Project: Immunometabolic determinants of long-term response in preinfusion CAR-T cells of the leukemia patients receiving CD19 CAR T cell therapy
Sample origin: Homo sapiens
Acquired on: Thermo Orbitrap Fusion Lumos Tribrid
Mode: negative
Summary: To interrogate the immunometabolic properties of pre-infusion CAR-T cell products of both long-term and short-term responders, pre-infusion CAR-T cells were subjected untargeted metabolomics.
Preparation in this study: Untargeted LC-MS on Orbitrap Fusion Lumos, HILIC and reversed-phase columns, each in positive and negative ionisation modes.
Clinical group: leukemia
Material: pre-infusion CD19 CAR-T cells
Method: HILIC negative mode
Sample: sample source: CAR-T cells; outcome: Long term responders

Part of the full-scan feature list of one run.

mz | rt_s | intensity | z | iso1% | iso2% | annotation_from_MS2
248.9732 | 2 | 2.3e7 | 1 | 2 | - |
116.9286 | 3 | 3.6e7 | - | - | - |
158.9391 | 3 | 1.3e7 | 1 | 2 | 1 |
117.9287 | 3 | 4.3e6 | - | - | - |
159.9393 | 3 | 1.9e6 | 1 | 8 | - |
161.9136 | 3 | 1.8e6 | - | - | - |
114.9342 | 3 | 1.6e6 | - | - | - |
99.9258 | 3 | 1.1e6 | - | - | - |
134.8947 | 3 | 1.0e6 | - | - | - |
191.0198 | 3 | 4.3e5 | - | - | - |
94.9807 | 3 | 4.2e5 | - | - | - |
119.0349 | 3 | 3.7e5 | - | - | - | C4H7O4-
112.9992 | 4 | 5.2e5 | - | - | - |
100.0041 | 5 | 6.1e5 | - | - | - |
75.0087 | 5 | 5.3e5 | - | - | - |
114.0197 | 5 | 3.5e5 | - | - | - |
232.9246 | 6 | 7.9e5 | - | - | - |
119.0170 | 6 | 7.4e5 | - | - | - |
256.9610 | 6 | 4.6e5 | - | - | - |
134.0473 | 6 | 9.1e5 | 1 | 5 | - | Adenine, C5H5N5 [M-H]-
99.9258 | 6 | 6.3e5 | - | - | - |
115.0401 | 7 | 6.4e5 | 1 | 7 | - |
75.0087 | 7 | 5.9e5 | - | - | - |
87.0088 | 7 | 5.6e5 | - | - | - |
72.9931 | 7 | 4.4e5 | - | - | - |
129.0558 | 7 | 3.8e5 | - | - | - | C6H9O3-
121.0295 | 9 | 5.9e5 | - | - | - |
119.0170 | 9 | 6.8e5 | 1 | 6 | - |
112.9992 | 9 | 5.8e5 | - | - | - |
87.0088 | 9 | 5.3e5 | - | - | - |
85.0044 | 10 | 3.2e6 | - | - | - | C2HN2O2-
115.0401 | 10 | 6.5e5 | - | - | - |
101.0245 | 10 | 6.4e5 | - | - | - | C4H5O3-
75.0087 | 10 | 5.8e5 | - | - | - |
155.0018 | 11 | 1.1e6 | - | - | - |
89.0244 | 12 | 3.8e5 | - | - | - | C3H5O3-
115.0401 | 12 | 5.8e5 | - | - | - |
119.0350 | 13 | 3.8e5 | - | - | - | C4H7O4-
119.0170 | 14 | 6.5e5 | - | - | - |
93.0095 | 14 | 3.7e5 | - | - | - |
